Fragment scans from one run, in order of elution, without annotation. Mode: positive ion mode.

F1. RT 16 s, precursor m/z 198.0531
198.0547 100, 186.0486 26, 128.0181 24, 95.0607 12, 146.0286 10, 127.0325 10, 189.0034 10, 168.0202 9, 191.0468 9, 181.0513 8, 152.0352 8, 139.0246 7, 154.0155 7, 172.0198 7, 174.0253 7, 184.9959 6, 103.0419 6, 181.0947 6, 110.0080 6, 180.0861 6, 86.9916 5, 169.0477 5, 143.9596 5, 110.9670 4, 167.0589 4, 191.0860 3

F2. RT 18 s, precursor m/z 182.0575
182.0585 100, 165.0554 18, 136.0732 15, 123.0435 7, 143.0323 4, 166.0168 4, 151.0188 3, 147.0657 3, 119.0461 3, 173.8182 3, 127.0338 3, 164.0637 3, 163.0602 3, 83.0497 3, 113.9675 3, 140.9591 3, 116.9873 2, 141.9581 2, 114.9834 2, 139.0397 2, 125.0493 2, 109.0299 2, 131.9792 2, 148.0705 1

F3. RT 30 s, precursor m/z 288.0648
242.0546 100, 288.0655 54, 185.0390 39, 196.0512 33, 229.0830 29, 139.0315 26, 203.0509 20, 225.0347 19, 127.0516 17, 196.9608 13, 85.0282 13, 286.1414 12, 243.1046 12, 122.0036 11, 182.0814 10, 230.0222 10, 145.9761 10, 220.9778 10, 284.9272 10, 188.9349 10, 243.0474 10, 167.9979 9, 248.8987 9, 252.9452 9, 276.0395 9, 137.0282 8, 198.0016 8, 204.0591 8

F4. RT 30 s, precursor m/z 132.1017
132.1029 100, 86.0950 21

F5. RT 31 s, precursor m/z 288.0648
242.0566 100, 288.0654 86, 229.0865 78, 185.0398 30, 196.0092 26, 197.0254 10, 167.0280 9, 271.0377 9, 243.0949 9, 248.9983 9, 139.0364 9, 215.0379 9, 200.0404 7, 99.0125 7, 204.9303 7, 216.9907 7, 77.0521 7, 245.0603 7, 131.0278 6, 234.0878 6, 286.0624 6, 149.0240 6, 175.0269 6, 180.0808 6, 214.0479 6, 243.0533 6, 253.0039 6, 185.9787 5

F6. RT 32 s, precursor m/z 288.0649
242.0627 100, 288.0656 65, 229.0831 30, 185.0370 24, 139.0328 15, 167.0278 13, 243.0620 12, 196.0001 12, 271.0417 11, 168.0103 10, 127.0492 8, 203.0450 7, 243.0352 6, 186.0417 6, 186.9359 5, 181.0448 5, 184.0069 5, 147.9689 5, 248.0092 5, 262.8327 5, 226.9816 5, 269.2235 4, 244.9798 4, 231.0424 4, 196.0280 3, 283.0661 3, 220.8679 3, 240.1301 3

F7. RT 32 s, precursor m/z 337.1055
337.1080 100, 249.0018 8, 130.1211 7, 228.9540 7, 121.0232 6, 188.0649 6, 243.0511 6, 246.0405 5, 184.0105 5, 335.1893 5, 173.0823 5, 258.9742 4, 158.9983 4, 160.0530 4, 308.8879 4, 210.0419 4, 262.9731 4, 231.0513 4, 203.0294 3, 228.0609 3, 309.0865 3

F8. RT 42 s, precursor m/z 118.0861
118.0856 100, 118.0653 18, 117.8737 10, 118.1559 6

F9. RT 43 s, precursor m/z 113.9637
113.9638 100, 95.0117 15, 90.9463 14, 85.0639 10, 108.9514 10

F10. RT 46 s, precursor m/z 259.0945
259.0922 100, 229.0484 40, 155.0869 18, 173.0606 15, 189.1019 15, 183.0749 14, 174.0374 13, 146.0631 12, 243.1032 12, 225.1104 11, 147.0442 11, 190.9535 10, 220.0422 10, 214.9532 9, 227.0692 9, 243.0353 9, 244.1049 9, 228.0776 8, 236.9428 5

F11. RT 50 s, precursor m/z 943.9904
943.9895 100, 770.4458 19, 901.6772 16, 380.8955 15, 701.3889 15, 716.3926 14, 807.0003 14, 824.3538 13, 705.5151 12, 807.6995 12, 217.0319 11, 289.1206 11, 900.0227 11, 318.3547 11, 507.1713 10, 748.9991 10, 851.9202 10, 852.9883 10, 780.2610 10, 882.8304 9, 906.8571 9, 453.9658 8, 572.7799 8, 504.7990 7, 318.2487 7, 744.8192 7, 635.6373 6, 659.6852 6

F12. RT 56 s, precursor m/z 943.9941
943.9929 100, 807.4359 10, 274.9801 10, 290.1287 10, 453.4794 9, 622.1703 9, 687.5056 8, 711.9053 7, 511.1487 7, 815.1242 7, 337.1049 7, 607.0497 7, 656.8470 6, 437.9797 6, 901.5336 6, 585.3651 5, 767.9653 5, 639.9314 5, 118.9661 5, 617.9590 5, 855.7399 5, 662.5545 4, 764.8331 4, 516.8345 4, 640.9500 4, 359.8432 4, 748.9110 4

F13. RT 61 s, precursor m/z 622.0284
622.0308 100, 540.0046 17, 289.9450 9, 267.9394 7, 247.9363 4, 269.9425 4, 164.9550 4, 287.9522 4, 526.9682 3, 329.9584 3, 477.9778 3, 246.9217 3, 434.9649 3, 269.0580 3, 274.9374 3, 291.9381 3, 347.1269 3, 393.9706 3, 455.9893 3, 232.9296 3, 529.1719 3, 226.9942 3, 191.9579 3, 341.2148 3, 393.8916 3, 168.9942 3, 245.9330 2, 311.9612 2

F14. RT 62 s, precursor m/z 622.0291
622.0317 100, 475.9982 11, 540.0102 11, 331.9521 7, 351.9657 7, 243.9434 5, 393.9690 5, 455.9857 4, 413.9766 3, 228.9082 3, 411.9730 3, 415.9744 3, 454.3228 3, 414.0956 3, 274.9313 3, 245.9493 3, 329.9534 3, 350.9501 3, 248.9738 3, 558.0389 3, 270.0110 3, 306.0585 3, 330.9454 3, 241.9418 3, 349.9562 3, 170.9927 3, 224.9819 2, 480.8809 2

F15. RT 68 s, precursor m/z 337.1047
337.1044 100, 319.0385 6, 105.0368 5, 145.0341 4, 314.9594 4, 153.0387 4, 115.1087 4, 203.1778 3, 282.1049 3, 155.0246 3, 309.0370 3, 297.9033 3, 161.0232 3, 133.1053 3, 209.1031 2, 334.4040 2

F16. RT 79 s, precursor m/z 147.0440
147.0418 100, 119.0528 16, 135.0377 7, 128.9510 6, 113.0345 5, 112.1139 4

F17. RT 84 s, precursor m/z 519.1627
188.0721 100, 205.0973 76, 146.0611 30, 508.0063 20, 498.4909 16, 206.1045 15, 289.0868 13, 370.1532 12, 195.0623 12, 510.0036 12, 498.9902 11, 190.0817 10, 307.1964 10, 324.0367 9, 519.1552 9, 177.0529 9, 236.1067 9, 132.0803 9, 177.0282 9, 174.0247 8, 299.1743 8, 354.1265 8, 281.0618 8, 382.1305 8, 174.0608 7, 431.1344 7, 392.1231 7, 237.0363 7

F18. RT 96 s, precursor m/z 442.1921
177.0551 100, 131.0696 77, 364.1520 34, 257.0345 24, 280.1252 22, 109.0280 21, 293.1267 21, 85.0264 20, 329.1384 20, 105.0328 19, 266.1855 19, 150.0758 19, 147.0412 17, 308.0661 17, 123.1191 16, 295.0001 16, 133.0481 15, 181.1225 15, 284.1171 15, 288.0648 15, 316.1853 15, 389.0399 15, 97.0282 14, 440.1043 14, 159.0832 13, 251.9707 13, 266.1422 13, 331.0551 13

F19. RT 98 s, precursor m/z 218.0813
218.0834 100, 173.0848 25, 105.0337 23, 177.0080 11, 128.9575 9, 88.9536 9, 205.0516 8, 135.9992 8, 168.9120 8, 146.0230 7, 115.0519 7, 174.0876 7, 159.0954 7, 118.0254 6, 128.9749 6, 193.0010 5, 98.9679 5, 200.0722 4, 130.0646 4, 95.0465 3, 122.1054 3

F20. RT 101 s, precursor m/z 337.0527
337.0523 100, 231.0505 8, 335.1278 8, 190.0234 5, 215.0102 5, 329.0670 5, 150.9598 5, 127.0365 5, 157.1248 4, 248.1316 4, 177.0559 4, 299.0793 4, 229.0857 4, 105.0150 4, 221.0559 4, 293.9691 4, 327.1338 4, 145.0287 4, 210.0865 4, 284.0712 4, 85.0242 4, 177.0115 3, 109.0563 3, 131.0004 3, 181.0633 3, 227.0126 3, 272.0984 3, 299.1089 3

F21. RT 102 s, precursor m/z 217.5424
105.0342 100, 215.0399 42, 193.0580 17, 106.0368 14, 182.1714 13, 98.9734 13, 177.9790 13, 183.1320 13, 161.0312 12, 110.0293 11, 207.9830 11, 161.0076 11, 205.0611 11, 170.0433 11, 176.9988 10, 171.0812 10, 199.0394 10, 134.9965 9, 168.9686 9, 206.9457 9, 156.9823 8, 97.0311 8, 97.0586 7, 208.9894 6

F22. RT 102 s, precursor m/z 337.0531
337.0528 100, 177.0510 15, 232.0508 11, 205.0644 11, 217.0483 10, 177.0138 10, 175.1310 10, 187.0318 9, 195.0630 9, 253.0385 9, 115.0375 9, 185.1253 8, 245.0030 8, 215.0565 8, 232.1520 8, 335.0758 8, 132.9410 7, 231.0307 7, 235.0089 7, 309.0297 7, 109.0990 7, 123.0808 7, 210.0767 7, 310.0839 7, 87.0779 6, 283.0942 6, 97.0190 6, 201.1629 6

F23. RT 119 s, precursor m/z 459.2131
459.2112 100, 457.1706 29, 152.0694 28, 169.0963 27, 170.0815 18, 413.1824 12, 213.0722 11, 229.0837 10, 289.0519 10, 272.1068 9, 153.0748 9, 139.0384 8, 177.0526 7, 391.0945 7, 110.0237 6, 182.1197 6, 209.1104 6, 423.1819 6, 440.1353 6, 98.0593 6, 169.0728 6, 456.2229 6, 441.2150 5, 230.0895 5, 289.0874 5, 315.1126 5, 173.0156 5, 291.0654 5

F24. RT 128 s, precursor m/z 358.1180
197.1158 100, 358.1180 24, 313.1224 21, 163.0774 21, 149.0967 14, 175.0433 14, 175.9996 14, 166.0710 13, 237.0280 13, 356.1802 11, 273.0771 11, 124.0602 10, 220.0588 10, 272.9994 10, 109.0982 10, 140.0674 10, 196.0191 10, 159.0716 9, 131.0851 9, 132.0162 9, 137.0551 9, 187.0436 8, 195.0584 8, 233.0620 8, 253.0748 8, 254.0900 8, 267.8395 8, 301.1100 8

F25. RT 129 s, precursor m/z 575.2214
207.0643 100, 575.2216 97, 175.0403 36, 189.1043 33, 207.1109 32, 557.2072 26, 176.0708 18, 208.0689 8, 245.0800 8, 146.0621 7, 514.1686 7, 147.0522 7, 352.1123 7, 558.2092 6, 271.0596 6, 369.1113 6, 192.0400 5, 188.0956 5, 353.1162 5, 87.0412 5, 333.1450 5, 382.1436 5, 544.8400 5, 348.1232 5, 85.0210 4, 299.0529 4, 148.0562 4, 231.1129 4

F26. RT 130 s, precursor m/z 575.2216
575.2291 100, 207.0658 80, 175.0359 54, 557.2194 43, 189.1025 36, 207.1134 28, 352.1173 20, 208.0700 17, 176.0701 16, 337.0958 13, 177.0557 13, 209.0619 13, 572.2362 12, 173.1006 11, 235.1737 11, 164.0211 11, 346.1398 11, 276.9751 10, 177.0769 10, 134.0336 10, 573.2740 9, 247.1133 9, 181.0478 8, 271.0735 8, 238.0467 8, 119.0462 8, 233.0909 8, 324.0582 8

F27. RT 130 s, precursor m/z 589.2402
589.2361 100, 207.0635 31, 221.1274 19, 175.0365 18, 351.1056 12, 176.0710 9, 369.1237 5, 249.1107 4, 365.1217 4, 449.1119 4, 287.9916 4, 561.1561 4, 471.5493 3, 294.1508 3, 342.1926 3, 250.0637 3, 325.1059 3, 176.0367 3, 351.6659 3, 372.7151 3, 206.9998 3, 209.0380 3, 217.0960 3, 100.1113 3, 497.1025 3, 220.1290 3, 546.6920 3, 271.0659 3

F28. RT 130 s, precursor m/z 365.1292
289.1204 100, 323.1202 83, 305.1111 82, 253.0419 67, 345.1373 65, 121.8659 63, 277.0907 61, 107.0875 59, 295.0873 56, 263.1245 54, 122.0629 52, 89.0585 48, 129.1037 48, 177.0413 46, 179.9822 46, 324.0698 46, 169.0029 44, 255.1473 44, 138.0581 43, 238.0119 43, 262.0003 43, 307.0838 43, 108.0766 41, 222.1482 41, 147.1140 39, 174.0940 39, 205.0679 39, 220.0713 39

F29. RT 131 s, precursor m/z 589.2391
589.2396 100, 207.0641 32, 175.1180 12, 587.2494 10, 177.0296 9, 261.0978 9, 439.0081 9, 569.2542 9, 221.1291 9, 529.7607 9, 492.8196 8, 339.1878 8, 451.1722 8, 129.0662 8, 370.1425 8, 581.1762 8, 177.0544 7, 446.2442 7, 552.3309 7, 138.1310 7, 149.0185 7, 370.1148 7, 545.1449 7, 149.0547 7, 304.1073 7, 587.2136 7, 147.0818 7, 292.1227 7

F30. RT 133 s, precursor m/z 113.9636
113.9602 100, 114.0516 16, 113.0333 12

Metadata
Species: Citrus sinensis
Acquired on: maXis 4G
Preparation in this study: Plant tissue extracted with ethanol; LC-MS on a Bruker maXis 4G QTOF, samples run in plates.
Run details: material: Leaf; strain: Ruby Red; genotype: rootstock: 897 (Cleo x Flying Dragon Trifoliate); hlb disease rating: 1; health: Unclassified
Project: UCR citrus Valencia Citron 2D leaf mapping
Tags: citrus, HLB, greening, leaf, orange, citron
